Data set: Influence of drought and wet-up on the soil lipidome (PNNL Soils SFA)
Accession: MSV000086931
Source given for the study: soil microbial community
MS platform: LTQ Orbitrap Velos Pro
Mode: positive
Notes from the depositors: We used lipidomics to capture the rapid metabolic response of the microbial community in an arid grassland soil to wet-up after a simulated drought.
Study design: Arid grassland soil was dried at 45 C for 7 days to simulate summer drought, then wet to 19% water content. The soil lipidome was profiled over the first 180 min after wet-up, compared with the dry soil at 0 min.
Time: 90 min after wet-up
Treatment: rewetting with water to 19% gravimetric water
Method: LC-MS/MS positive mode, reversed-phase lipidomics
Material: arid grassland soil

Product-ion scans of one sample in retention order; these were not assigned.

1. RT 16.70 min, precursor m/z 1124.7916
m/z          Height
592.3987     54
606.4423     29
625.4285     65
639.3990     37
643.3847     477
657.3937     351
661.4084     999
675.3859     708
679.4836     21
941.7979     43
959.7695     57
1066.7679    78
1088.7650    24
1106.7859    398

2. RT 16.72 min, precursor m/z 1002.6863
m/z          Height
278.0699     151
424.2114     75
557.5618     27
574.4542     29
617.5865     31
689.7091     29
723.7313     51
724.4366     42
725.5256     50
733.8657     24
798.7394     24
832.5358     25
855.9774     24
856.7021     207
880.7997     28
908.6988     30
916.7637     32
926.6991     52
933.8350     38
934.6829     71
939.7385     24
942.7593     39
943.7205     50
944.7507     140
949.8766     60
952.7816     29
958.9495     29
965.7339     43
966.8738     145
967.8846     109
970.0398     37
970.9336     73
973.9600     35
984.1151     315
984.8611     999
985.7512     209

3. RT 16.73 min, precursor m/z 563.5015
m/z          Height
135.0808     30
137.1396     26
149.1519     23
151.0975     21
219.1391     34
237.1006     87
239.1862     27
247.2736     24
251.2313     38
263.1888     21
265.1721     74
280.2067     21
291.1147     52
293.2231     20
299.2085     44
313.2713     74
327.2847     64
359.2045     117
423.2767     999
437.2145     22
439.2718     273
479.4445     31
489.4148     38
493.3828     46
494.6844     41
495.3496     520
505.5195     21
507.3457     361
517.6014     22
527.4765     55
544.5192     137
545.4453     471
546.4256     49
563.4957     720

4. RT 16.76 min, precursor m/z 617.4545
m/z          Height
291.1075     52
353.3716     27
359.2172     30
409.2860     130
425.3107     103
477.3633     20
479.3454     21
481.4030     136
493.3242     166
531.5103     38
533.4189     49
547.3951     34
549.4071     999
561.4556     31
581.5091     32
599.4958     400

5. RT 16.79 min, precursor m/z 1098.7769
m/z          Height
592.4390     42
625.3972     60
629.4481     39
643.4448     431
647.4802     105
657.4973     99
661.4691     999
675.5480     196
915.8692     25
933.7584     40
1080.8379    256

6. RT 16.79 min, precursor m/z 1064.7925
m/z          Height
558.4288     51
591.4027     35
609.3942     396
623.4191     175
627.4051     999
628.1372     25
641.4496     446
645.4566     33
915.8008     50
933.7733     97
1028.9640    22
1046.7947    420
1047.7521    25

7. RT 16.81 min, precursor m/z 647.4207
m/z          Height
479.2339     64
535.2964     558
591.3594     999
647.4214     830

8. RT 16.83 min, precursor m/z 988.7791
m/z          Height
970.9109     999

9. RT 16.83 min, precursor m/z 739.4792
m/z          Height
184.0123     40
380.3529     82
381.3109     83
411.4631     52
427.3701     29
439.4431     39
440.3901     28
482.4223     20
483.4171     25
582.7463     45
583.5200     167
584.4994     115
647.4059     101
649.6357     20
663.5695     55
675.4985     25
676.7789     23
678.6578     33
679.5669     56
680.6329     76
681.6935     545
685.6788     27
693.7164     65
694.6462     41
702.7036     79
703.5969     152
704.5421     37
706.6678     26
707.6439     52
710.6526     25
711.5307     29
720.6204     560
721.6027     999
722.6198     71

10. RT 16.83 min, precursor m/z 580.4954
m/z          Height
95.0850      42
97.1007      23
109.1011     33
120.9950     211
139.0056     999
157.0161     620
281.2466     139
284.2947     27
310.3086     33
324.2907     66
338.3039     22
562.5031     64
562.5741     68

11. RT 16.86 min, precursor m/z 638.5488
m/z          Height
132.0393     999
146.1158     22
580.5654     26
582.4181     26
602.5773     38
606.5469     22
619.7594     53
620.6287     407
621.5792     28

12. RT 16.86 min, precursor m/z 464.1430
m/z          Height
114.0240     41
147.0654     94
149.0458     68
155.2040     44
194.0786     50
224.2391     45
235.9051     48
236.2363     550
324.9757     56
326.7888     50
341.0153     154
342.0168     93
343.0143     999
359.0265     90
360.0300     66
361.0257     313
405.3029     105
406.0357     46
431.0866     269

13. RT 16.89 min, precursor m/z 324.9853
m/z          Height
97.1332      31
107.1427     28
121.0080     21
149.1241     44
151.1374     40
171.1311     31
173.1091     34
175.1128     25
177.1119     21
185.1219     25
187.2066     36
193.1650     24
195.1153     39
197.2084     26
211.0582     41
213.2119     65
215.2271     49
217.1017     43
233.2938     54
237.2555     30
243.1334     39
255.1450     37
257.2457     35
279.1306     72
281.2780     21
282.1566     35
283.2885     65
288.2709     28
289.3084     154
293.1792     44
297.2324     115
306.2355     195
307.2231     999

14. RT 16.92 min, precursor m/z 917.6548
m/z          Height
132.1015     258
133.1056     24
545.2178     66
563.2228     45
566.2161     53
573.2078     21
579.2212     219
580.2318     30
595.2514     44
605.2390     73
621.2340     60
623.2498     22
638.2329     21
639.2430     999
839.5091     33
867.5040     24
899.5314     68

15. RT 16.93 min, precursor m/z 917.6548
m/z          Height
623.4241     26
639.2574     999
640.2558     64
841.5664     21
859.6292     41
881.7766     45
885.6208     31
899.5974     574
900.5858     55

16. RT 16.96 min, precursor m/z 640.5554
m/z          Height
132.0256     473
132.9993     202
134.0182     71
402.2600     26
493.4336     21
554.3116     22
577.6627     25
582.5276     27
584.5131     39
594.4313     24
596.6965     34
604.5963     68
608.4258     34
612.4235     38
622.0021     104
622.6229     999
623.5781     57

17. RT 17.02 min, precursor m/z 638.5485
m/z          Height
132.0452     999
146.0751     26
619.6217     21
620.5607     146

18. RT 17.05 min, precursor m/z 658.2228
m/z          Height
163.0602     75
237.0787     999
238.0793     295
239.0755     397
311.0975     59
312.0974     21
313.0945     37

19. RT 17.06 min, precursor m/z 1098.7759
m/z          Height
592.3320     43
615.3503     104
625.3305     55
633.3544     107
643.3630     428
661.3882     999
662.0477     28
679.5917     27
915.7142     22
933.7274     41
1080.7928    215

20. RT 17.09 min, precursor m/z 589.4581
m/z          Height
135.1241     29
149.0968     40
163.0267     21
177.1432     27
179.0533     150
233.1311     31
237.1547     21
247.1600     22
251.2515     122
259.2861     25
265.1918     174
277.1243     399
279.2668     42
295.1375     107
303.2309     24
307.2901     40
313.2328     21
321.2071     36
339.2647     36
351.3510     27
361.2835     22
375.2922     327
379.3265     25
385.1981     228
515.4344     55
531.4312     186
533.3853     66
542.6355     97
543.5970     25
552.4698     36
553.5103     87
556.6462     22
570.5273     349
571.5076     999
572.5506     80

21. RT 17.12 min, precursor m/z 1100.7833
m/z          Height
578.4650     27
592.5140     31
593.3570     65
615.4248     23
616.4955     32
625.4904     31
626.4474     60
627.4271     34
633.3840     24
634.5825     45
635.4252     22
643.3762     201
644.4941     449
645.4326     328
649.5637     20
661.4597     459
662.4586     999
663.4457     893
700.5648     25
804.6352     27
917.7717     24
934.7153     21
935.8511     84
962.7174     42
987.7164     27
1032.8108    62
1040.8499    73
1064.7916    28
1072.9081    30
1082.8524    717
1083.7198    26

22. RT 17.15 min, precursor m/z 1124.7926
m/z          Height
592.3735     43
625.5032     51
643.3862     499
657.5140     28
661.3705     999
675.3800     63
941.7002     22
959.8657     33
1106.8060    223

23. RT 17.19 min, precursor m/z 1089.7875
m/z          Height
1035.9557    30
1043.7866    23
1053.9314    380
1057.7899    24
1071.8595    999
1072.7128    24

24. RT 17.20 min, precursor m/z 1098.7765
m/z          Height
96.9862      55
387.9414     56
415.2388     53
444.3535     59
507.4124     81
524.0039     62
525.9630     59
592.5093     127
646.4979     66
678.4956     63
693.8992     72
720.7494     85
873.9530     59
986.2419     61
1001.3364    55
1029.4656    66
1098.7655    999

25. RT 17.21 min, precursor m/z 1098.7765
m/z          Height
592.4672     38
615.4722     37
625.5042     66
629.4901     32
633.5253     41
643.4348     454
647.4658     69
661.4250     999
915.7526     20
933.8015     44
1080.7854    288

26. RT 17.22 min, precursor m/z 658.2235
m/z          Height
237.0362     92
238.1402     39
239.0722     36
608.2091     85
609.2030     999
639.6918     81
640.6140     116

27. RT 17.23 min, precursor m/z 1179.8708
m/z          Height
633.4128     55
751.6052     94
763.6376     49
883.5256     53
899.6949     69
901.6110     53
951.7679     53
962.9083     153
991.0679     60
1034.7739    118
1064.1080    59
1085.9459    47
1111.8855    70
1121.8035    75
1126.0537    89
1143.7798    190
1147.6809    90
1161.8774    999
1162.8949    156

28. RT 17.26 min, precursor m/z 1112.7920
m/z          Height
592.3892     54
625.4763     73
643.4529     481
647.4830     21
657.4718     158
661.4594     999
662.2034     31
675.4162     322
679.3329     21
766.8555     74
898.8391     71
947.8719     50
1076.9554    30
1080.8466    24
1094.8737    339

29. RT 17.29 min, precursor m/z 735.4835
m/z          Height
245.2506     27
411.3133     45
423.4105     24
491.4911     33
536.6848     27
563.6576     34
594.6848     22
604.5587     37
615.6132     38
617.6294     23
619.6429     29
621.7520     32
622.5479     250
633.5560     262
634.5597     31
635.5536     123
636.6499     94
648.6713     45
651.5845     30
667.5607     40
673.6022     22
675.6751     33
676.6019     26
677.5244     73
689.6891     53
692.6890     25
693.7200     97
698.5447     50
699.6071     129
702.7737     26
703.6011     49
706.6765     21
707.7451     55
716.6651     432
717.6333     999
718.5851     52

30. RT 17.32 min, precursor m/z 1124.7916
m/z          Height
578.6228     34
592.3359     39
611.4835     28
625.5408     41
629.4376     321
643.4305     437
647.4979     703
661.4750     999
665.4829     26
675.5667     27
679.5688     29
941.8756     34
959.9418     53
1067.0557    34
1088.9338    29
1096.9670    20
1106.9141    446

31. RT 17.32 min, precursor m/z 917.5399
m/z          Height
551.3173     72
621.3209     37
639.2759     999
640.2318     24
889.6432     151
899.5674     983
900.3820     36

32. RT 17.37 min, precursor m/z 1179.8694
m/z          Height
380.3752     27
617.1168     33
693.4935     25
751.5966     29
817.7062     26
831.4289     32
835.6108     62
892.6462     25
901.5651     35
910.5508     24
961.8735     182
962.9077     999
1034.8115    76
1110.9988    26
1111.8474    33
1121.8011    70
1136.8855    25
1143.7716    68
1147.9004    39
1149.8322    33
1150.8844    32
1161.9565    423
1163.0233    46

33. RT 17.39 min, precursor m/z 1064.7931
m/z          Height
173.1281     264
183.1121     160
197.1284     146
201.1233     389
215.1397     100
227.1745     145
231.1695     103
296.1963     464
310.2117     193
314.2061     318
365.2161     98
379.2346     104
383.2262     129
397.2433     290
409.2786     94
410.3978     390
415.2559     110
427.2904     213
438.3937     257
468.3155     177
478.3011     268
496.3103     369
507.4142     909
510.3348     89
514.3257     120
525.4272     189
574.4912     210
581.4012     166
591.3852     430
592.5028     683
599.4071     110
609.3945     999
620.4984     419
627.4047     208
638.5136     133
733.5870     92

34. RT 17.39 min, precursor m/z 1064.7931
m/z          Height
558.4043     49
591.5262     33
609.4216     394
627.4169     999
645.4517     24
915.8304     37
933.8214     53
1046.8071    312

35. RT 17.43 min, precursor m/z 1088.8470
m/z          Height
1034.9694    22
1052.8668    552
1070.8512    999
1071.5063    29
1088.8484    295

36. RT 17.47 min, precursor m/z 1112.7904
m/z          Height
592.3585     23
625.5995     25
629.5396     64
643.4885     266
647.5035     76
657.4780     24
661.4310     999
675.5208     35
766.8383     39
898.8259     40
947.7990     23
999.8975     26
1068.9929    36
1081.0469    37
1084.8462    22
1094.9755    290

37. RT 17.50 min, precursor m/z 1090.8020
m/z          Height
558.3856     60
591.4903     45
609.4272     393
627.4575     999
645.6242     24
941.8162     40
959.8894     38
1054.9304    140
1072.8739    539
1073.7954    22

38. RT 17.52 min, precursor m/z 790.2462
m/z          Height
100.0190     63
106.9727     59
130.0133     54
132.1014     408
182.8569     72
184.0728     999
191.1641     77
219.0508     59
289.0367     57
340.3474     73
347.4211     62
353.2516     82
361.1110     76
459.9791     60
555.3045     69
602.7323     72
690.7780     94
737.9994     70
738.6516     70
744.1519     77

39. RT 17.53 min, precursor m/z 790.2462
m/z          Height
184.0111     36
281.0672     138
341.0397     59
355.0291     133
371.1353     100
429.0116     286
445.0914     151
502.1305     30
503.2264     497
519.1584     65
535.4482     46
592.8784     25
602.5229     26
615.5323     34
633.4642     59
648.4967     32
649.5823     24
674.7952     32
677.2822     31
714.5020     28
722.5366     22
724.9464     40
732.7292     30
734.2999     23
740.4674     124
741.1996     341
744.8220     23
745.6442     33
753.9011     33
755.0026     281
755.6401     45
758.5981     40
762.7290     40
771.7368     221
772.6434     999
773.5699     52

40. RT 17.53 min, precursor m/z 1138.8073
m/z          Height
625.2510     40
643.4121     254
657.5223     22
661.3654     999
675.4606     22
1080.8521    21
1102.9055    37
1120.8129    211
